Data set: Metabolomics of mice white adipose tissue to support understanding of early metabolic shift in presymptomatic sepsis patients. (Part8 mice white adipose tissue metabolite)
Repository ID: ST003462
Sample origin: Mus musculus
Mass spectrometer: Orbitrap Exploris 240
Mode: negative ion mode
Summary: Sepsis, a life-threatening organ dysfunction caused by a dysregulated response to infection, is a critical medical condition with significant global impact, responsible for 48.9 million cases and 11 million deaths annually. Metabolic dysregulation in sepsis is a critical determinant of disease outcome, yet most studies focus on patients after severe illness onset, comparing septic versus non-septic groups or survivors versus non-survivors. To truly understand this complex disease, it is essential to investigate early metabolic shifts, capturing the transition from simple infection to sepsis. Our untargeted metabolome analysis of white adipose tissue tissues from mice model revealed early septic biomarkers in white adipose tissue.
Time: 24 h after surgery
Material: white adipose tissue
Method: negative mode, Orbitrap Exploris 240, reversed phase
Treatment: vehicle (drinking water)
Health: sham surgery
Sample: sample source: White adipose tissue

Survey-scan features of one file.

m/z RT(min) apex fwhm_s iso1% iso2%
210.879 1.52 3.9e4 2 - -
323.023 1.52 3.8e4 9 - -
311.934 1.52 3.7e4 8 - -
275.880 1.52 3.7e4 9 - -
297.955 1.53 2.1e5 2 - -
302.055 1.53 2.0e5 3 - -
549.168 1.55 2.3e5 2 - -
232.931 1.55 1.9e5 3 - -
188.941 1.55 1.6e5 3 - -
132.012 1.55 1.2e5 2 - -
274.985 1.55 1.0e5 3 - -
229.987 1.55 8.9e4 3 - -
353.070 1.55 8.7e4 3 - -
157.931 1.55 8.4e4 3 - -
143.952 1.55 8.2e4 3 - -
503.162 1.55 5.7e4 3 - -
205.035 1.55 4.0e4 5 - -
319.028 1.55 3.8e4 8 - -
219.015 1.56 1.9e5 3 - -
175.025 1.56 1.5e5 3 - -
237.025 1.56 1.3e5 3 - -
355.009 1.56 1.1e5 4 - -
162.983 1.56 1.0e5 8 - -
331.948 1.56 9.0e4 3 - -
145.014 1.56 7.7e4 2 - -
87.009 1.56 5.5e4 3 - -
101.024 1.56 5.3e4 3 - -
186.934 1.56 4.1e4 3 - -
435.958 1.57 2.4e5 3 14 -
471.935 1.57 2.2e5 3 14 31
289.937 1.57 2.0e5 7 - -
383.046 1.57 1.7e5 3 - -
236.005 1.57 1.6e5 4 - -
306.989 1.57 1.4e5 3 - -
272.934 1.57 1.2e5 3 - -
335.942 1.57 1.2e5 8 - -
453.925 1.57 1.0e5 3 - -
417.947 1.57 8.7e4 3 - -
318.932 1.57 8.3e4 3 - -
290.945 1.57 6.3e4 3 - -
278.994 1.57 4.7e4 4 - -
188.913 1.57 4.6e4 4 - -
351.861 1.58 7.5e4 6 - -
319.878 1.58 6.7e4 6 - -
281.905 1.58 6.7e4 6 - -
262.905 1.58 5.9e4 3 - -
435.867 1.58 4.6e4 6 - -
338.891 1.58 4.2e4 7 - -
418.864 1.58 4.0e4 3 - -
325.913 1.59 2.0e5 8 9 29
279.908 1.59 1.9e5 8 - -
353.858 1.59 6.7e4 6 - -
178.884 1.59 5.3e4 6 - -
214.861 1.59 3.8e4 4 - -
313.889 1.59 3.7e4 8 - -
115.004 1.60 1.1e5 3 - -
221.902 1.60 5.2e4 3 - -
297.874 1.60 4.3e4 7 - -
125.018 1.61 9.9e4 3 - -
606.075 1.61 8.8e4 7 26 -
183.848 1.61 7.0e4 5 - -
228.081 1.61 6.5e4 3 - -
185.845 1.61 4.4e4 6 - -
275.089 1.62 1.7e5 4 12 -
549.168 1.62 9.2e4 4 - -
339.838 1.62 7.4e4 5 19 -
329.900 1.64 4.6e4 5 - -
255.822 1.65 1.0e5 13 - -
100.934 1.66 1.2e5 4 - -
257.819 1.66 9.4e4 13 - -
259.816 1.66 3.7e4 7 - -
116.929 1.67 1.9e5 38 - -
102.934 1.67 7.9e4 80 - -
496.790 1.67 4.3e4 19 - -
511.793 1.70 8.5e4 28 - -
494.790 1.70 5.8e4 28 - -
179.842 1.72 3.8e4 11 - -
189.870 1.74 1.1e5 11 - -
465.787 1.74 8.6e4 19 38 -
453.786 1.74 5.0e4 29 - -
123.902 1.75 1.2e5 9 - -
461.795 1.75 4.3e4 12 - -
171.879 1.76 3.6e4 10 - -
161.850 1.77 2.5e5 11 - -
129.936 1.77 2.5e5 5 - -
163.847 1.77 2.4e5 11 - -
116.929 1.77 2.2e5 15 - -
209.834 1.77 2.0e5 11 - -
219.863 1.77 2.0e5 11 - -
187.874 1.77 1.8e5 11 - -
129.867 1.77 1.6e5 10 - -
163.941 1.77 1.5e5 19 - -
199.899 1.77 1.5e5 15 - -
197.808 1.77 1.5e5 7 - -
223.902 1.77 1.4e5 10 - -
101.941 1.77 1.3e5 18 - -
238.875 1.77 1.2e5 11 - -
153.913 1.77 1.2e5 15 - -
179.936 1.77 1.1e5 19 - -
133.907 1.77 1.1e5 11 - -
195.811 1.77 1.1e5 12 - -
173.926 1.77 1.0e5 6 - -
213.873 1.77 1.0e5 11 - -
123.878 1.77 9.6e4 10 - -
148.879 1.77 9.3e4 10 - -
144.923 1.77 9.0e4 10 - -
293.885 1.77 8.8e4 10 - -
143.884 1.77 8.1e4 10 - -
248.904 1.77 7.7e4 10 - -
165.844 1.77 7.6e4 11 - -
230.115 1.77 7.4e4 4 - -
91.912 1.77 7.1e4 15 - -
119.908 1.77 6.7e4 4 - -
228.846 1.77 6.6e4 11 - -
303.913 1.77 6.3e4 10 - -
352.854 1.77 6.2e4 10 - -
199.805 1.77 6.1e4 16 - -
252.916 1.77 6.0e4 10 - -
85.947 1.77 5.8e4 6 - -
265.890 1.77 5.7e4 11 - -
463.794 1.77 5.5e4 11 29 -
230.843 1.77 5.4e4 11 - -
283.856 1.77 5.1e4 11 - -
275.919 1.77 5.1e4 10 - -
315.865 1.77 5.0e4 17 - -
169.907 1.77 5.0e4 17 - -
210.879 1.77 5.0e4 6 - -
220.909 1.77 4.8e4 11 - -
242.887 1.77 4.6e4 10 - -
240.872 1.77 4.5e4 11 - -
309.856 1.77 4.4e4 11 - -
157.863 1.77 4.2e4 6 - -
122.894 1.77 4.0e4 15 - -
155.910 1.77 3.9e4 11 - -
159.860 1.77 3.8e4 6 - -
285.853 1.77 3.5e4 11 - -
307.856 1.79 1.2e5 28 - -
143.935 1.79 9.3e4 19 - -
141.912 1.79 5.5e4 10 - -
159.894 1.79 3.8e4 21 - -
498.785 1.79 3.8e4 19 - -
239.903 1.80 1.2e5 29 - -
344.866 1.80 8.3e4 22 - -
180.900 1.81 1.7e5 27 - -
334.838 1.81 5.7e4 17 - -
182.897 1.81 5.6e4 28 - -
193.877 1.81 4.7e4 8 - -
126.881 1.82 2.0e5 6 - -
170.871 1.82 2.0e5 6 - -
226.996 1.82 1.6e5 3 - -
262.002 1.82 1.5e5 3 - -
250.965 1.82 1.3e5 3 - -
270.010 1.82 1.2e5 3 - -
172.868 1.82 1.1e5 17 - -
134.988 1.82 1.0e5 29 - -
217.004 1.82 9.8e4 3 - -
251.973 1.82 9.7e4 3 - -
187.861 1.82 9.4e4 6 - -
349.868 1.82 8.1e4 19 12 9
228.993 1.82 6.2e4 3 - -
242.934 1.82 5.9e4 3 - -
138.907 1.82 5.5e4 10 - -
238.858 1.82 5.2e4 6 - -
98.907 1.82 4.9e4 24 - -
374.987 1.82 4.8e4 3 - -
153.900 1.82 4.5e4 11 - -
248.887 1.82 4.1e4 8 - -
319.028 1.82 3.8e4 4 - -
407.932 1.82 3.7e4 3 - -
92.920 1.82 3.6e4 16 - -
136.910 1.83 1.8e5 8 - -
304.869 1.83 1.5e5 30 - -
128.878 1.83 1.4e5 6 - -
328.982 1.83 1.1e5 3 - -
419.933 1.83 1.0e5 3 - -
183.848 1.83 8.4e4 11 - -
240.937 1.83 7.4e4 3 - -
189.858 1.83 7.3e4 6 - -
582.866 1.83 6.5e4 3 32 -
185.845 1.83 6.2e4 6 - -
197.890 1.83 5.8e4 11 - -
162.893 1.83 5.5e4 28 - -
378.929 1.83 4.9e4 3 - -
252.963 1.83 4.5e4 3 - -
318.953 1.83 4.3e4 3 - -
158.908 1.83 4.3e4 10 - -
213.918 1.83 3.9e4 3 - -
156.895 1.83 3.6e4 20 - -
348.859 1.84 1.6e5 30 - -
103.920 1.84 4.6e4 18 - -
665.215 1.87 3.6e4 3 - -
422.953 1.88 1.2e5 3 - -
421.946 1.89 4.4e4 3 - -
203.104 1.90 2.5e5 3 - -
274.859 1.90 6.1e4 30 - -
348.026 1.90 4.0e4 3 - -
272.173 1.91 7.3e4 3 - -
299.872 1.91 6.2e4 5 - -
307.903 1.93 1.2e5 5 - -
136.863 1.94 2.1e5 24 - -
301.887 1.94 2.1e5 3 9 12
157.872 1.94 2.0e5 25 - -
226.996 1.94 1.7e5 4 - -
173.009 1.94 1.6e5 4 - -
287.002 1.94 1.1e5 4 - -
208.986 1.94 9.1e4 4 - -
289.018 1.94 7.6e4 3 - -
274.950 1.94 7.5e4 3 - -
339.838 1.94 7.4e4 12 - -
142.999 1.94 7.2e4 4 - -
228.993 1.94 6.6e4 4 - -
244.988 1.94 5.3e4 3 - -
178.018 1.94 4.9e4 3 - -
87.009 1.94 4.7e4 4 - -
159.869 1.94 4.6e4 25 - -
261.918 1.94 4.6e4 3 - -
99.009 1.94 4.5e4 4 - -
212.882 1.94 4.3e4 24 - -
254.015 1.94 4.2e4 3 - -
210.950 1.94 4.2e4 17 - -
420.880 1.94 3.9e4 4 - -
178.880 1.94 3.6e4 22 - -
256.955 1.95 1.1e5 30 - -
315.885 1.95 7.2e4 5 - -
355.910 1.96 1.3e5 4 - -
353.913 1.96 1.2e5 4 - -
321.931 1.96 9.6e4 4 - -
297.874 1.96 8.2e4 5 - -
340.943 1.96 7.4e4 4 - -
315.941 1.96 5.6e4 3 - -
309.041 1.96 4.2e4 3 - -
395.953 1.97 4.9e4 3 - -
219.863 1.99 1.3e5 7 - -
231.871 1.99 8.7e4 28 - -
293.885 1.99 5.7e4 7 - -
275.880 1.99 4.7e4 7 - -
219.845 2.00 2.4e5 15 - -
221.842 2.00 1.4e5 28 - -
165.844 2.00 6.0e4 7 - -
265.851 2.00 5.6e4 7 - -
228.846 2.00 5.3e4 7 - -
223.840 2.00 3.5e4 7 - -
229.874 2.01 2.1e5 28 - -
257.914 2.01 6.5e4 28 - -
173.926 2.01 5.3e4 7 - -
161.850 2.02 2.0e5 7 - -
163.847 2.02 2.0e5 7 - -
187.873 2.02 1.7e5 7 - -
209.834 2.02 1.7e5 7 - -
100.934 2.02 1.3e5 7 - -
199.899 2.02 1.2e5 7 - -
189.870 2.02 1.2e5 7 - -
223.902 2.02 9.4e4 7 - -
213.873 2.02 8.7e4 7 - -
133.907 2.02 7.1e4 7 - -
123.878 2.02 6.8e4 7 - -
143.884 2.02 6.4e4 6 - -
338.859 2.02 5.9e4 29 - -
265.890 2.02 4.7e4 7 - -
275.919 2.02 4.4e4 6 - -
169.907 2.02 4.4e4 7 - -
210.879 2.02 4.2e4 6 - -
242.887 2.02 4.1e4 6 - -
303.913 2.02 4.1e4 7 - -
309.856 2.02 4.0e4 7 - -
336.859 2.03 1.7e5 30 - -
153.912 2.03 1.1e5 7 - -
326.830 2.03 8.7e4 17 - -
656.715 2.03 6.0e4 6 22 -
91.912 2.03 5.0e4 7 - -
308.864 2.03 4.5e4 6 - -
221.947 2.03 4.2e4 21 - -
252.916 2.03 4.0e4 7 - -
145.881 2.03 3.9e4 7 - -
482.790 2.03 3.9e4 9 34 -
171.947 2.07 2.1e5 9 - -
174.041 2.07 5.9e4 4 - -
214.897 2.08 7.1e4 5 - -
143.952 2.08 5.8e4 6 - -
267.944 2.08 5.6e4 6 - -
196.957 2.08 4.2e4 6 - -
303.936 2.08 3.6e4 3 - -
188.949 2.10 2.5e5 5 - -
268.978 2.10 2.3e5 4 11 6
187.978 2.10 2.1e5 5 - -
229.952 2.10 2.0e5 4 - -
332.900 2.10 1.9e5 5 10 21
144.959 2.10 1.6e5 5 - -
227.937 2.10 1.6e5 4 - -
229.972 2.10 1.5e5 5 - -
313.004 2.10 1.4e5 3 - -
377.898 2.10 1.2e5 6 16 25
203.014 2.10 1.2e5 4 - -
464.943 2.10 1.0e5 4 19 -
376.926 2.10 1.0e5 4 - -
173.963 2.10 1.0e5 4 - -
185.963 2.10 9.4e4 4 - -
375.918 2.10 9.4e4 4 - -
183.947 2.10 8.0e4 4 - -
87.009 2.10 7.7e4 4 - -
201.038 2.10 7.2e4 3 - -
221.012 2.10 7.0e4 3 - -
115.021 2.10 6.9e4 6 - -
392.886 2.10 6.8e4 6 23 -
242.979 2.10 6.8e4 3 - -
227.973 2.10 6.6e4 4 - -
71.014 2.10 5.9e4 4 - -
244.968 2.10 5.8e4 4 - -
535.830 2.10 5.5e4 4 37 -
323.007 2.10 5.0e4 4 - -
189.957 2.10 4.7e4 10 - -
155.952 2.10 4.5e4 4 - -
240.984 2.10 4.2e4 4 - -
190.949 2.10 3.8e4 4 - -
390.906 2.10 3.8e4 4 - -
218.982 2.10 3.6e4 5 - -
420.916 2.11 1.4e5 4 34 -
188.921 2.11 1.1e5 6 - -
322.871 2.11 5.2e4 4 - -
411.895 2.11 4.4e4 4 - -
201.927 2.11 4.1e4 4 - -
176.925 2.11 3.8e4 4 - -
346.880 2.12 1.7e5 6 11 -
482.103 2.12 5.5e4 4 - -
102.949 2.13 2.4e5 4 - -
233.947 2.13 1.3e5 10 - -
334.880 2.13 9.6e4 8 - -
367.869 2.13 7.0e4 6 18 36
256.911 2.13 6.4e4 9 - -
264.912 2.13 4.9e4 8 - -
223.918 2.14 1.6e5 9 - -
262.909 2.14 1.1e5 8 - -
260.909 2.14 8.4e4 8 - -
259.910 2.14 8.0e4 8 - -
179.928 2.14 6.8e4 9 - -
225.915 2.14 5.6e4 11 - -
258.909 2.14 5.1e4 7 - -
261.910 2.14 5.0e4 7 - -
171.896 2.14 4.4e4 9 - -
213.889 2.15 2.1e5 9 - -
244.130 2.15 1.7e5 4 12 -
379.877 2.15 9.0e4 6 9 30
369.848 2.15 6.7e4 6 - -
169.899 2.15 5.7e4 9 - -
210.884 2.15 4.4e4 6 - -
422.896 2.15 4.2e4 5 - -
215.886 2.17 1.4e5 10 - -
100.934 2.19 1.6e5 4 - -
201.957 2.19 5.6e4 3 - -
341.984 2.19 3.6e4 4 - -
217.119 2.20 1.4e5 4 8 -
405.975 2.24 8.2e4 4 - -
201.957 2.24 7.8e4 3 - -
243.968 2.24 5.3e4 5 - -
157.968 2.24 5.0e4 6 - -
404.966 2.24 3.9e4 4 - -
191.020 2.28 4.5e4 7 - -
187.873 2.30 1.6e5 14 - -
123.902 2.30 1.4e5 17 - -
129.867 2.30 1.3e5 17 - -
189.871 2.30 1.1e5 16 - -
144.923 2.30 1.1e5 4 8 -
223.902 2.30 1.0e5 16 - -
123.878 2.30 8.3e4 17 - -
293.885 2.30 6.9e4 14 - -
143.884 2.30 6.6e4 17 - -
252.916 2.30 5.4e4 16 - -
145.881 2.30 5.1e4 16 - -
303.913 2.30 5.0e4 18 - -
242.887 2.30 4.8e4 13 - -
283.856 2.30 4.6e4 12 - -
228.846 2.30 4.3e4 17 - -
155.910 2.30 4.3e4 17 - -
157.863 2.30 4.3e4 14 - -
210.879 2.30 4.0e4 7 - -
163.847 2.32 1.9e5 14 - -
161.850 2.32 1.8e5 13 - -
199.899 2.32 1.4e5 18 - -
209.834 2.32 1.4e5 17 - -
238.875 2.32 1.0e5 14 - -
197.808 2.32 9.3e4 11 - -
133.907 2.32 8.8e4 16 - -
213.873 2.32 8.4e4 14 - -
195.811 2.32 7.9e4 11 - -
148.879 2.32 7.6e4 17 - -
257.819 2.32 7.0e4 18 - -
248.904 2.32 5.8e4 16 - -
169.907 2.32 5.8e4 17 - -
119.908 2.32 4.9e4 4 - -
165.844 2.32 4.8e4 16 - -
240.872 2.32 3.7e4 14 - -
230.843 2.32 3.7e4 11 - -
219.845 2.33 1.9e5 18 - -
221.842 2.33 1.4e5 18 - -
148.044 2.33 1.2e5 4 - -
134.988 2.33 9.3e4 142 - -
170.833 2.33 6.9e4 9 - -
282.938 2.33 6.2e4 4 - -
272.909 2.33 5.3e4 4 - -
168.836 2.33 4.7e4 10 - -
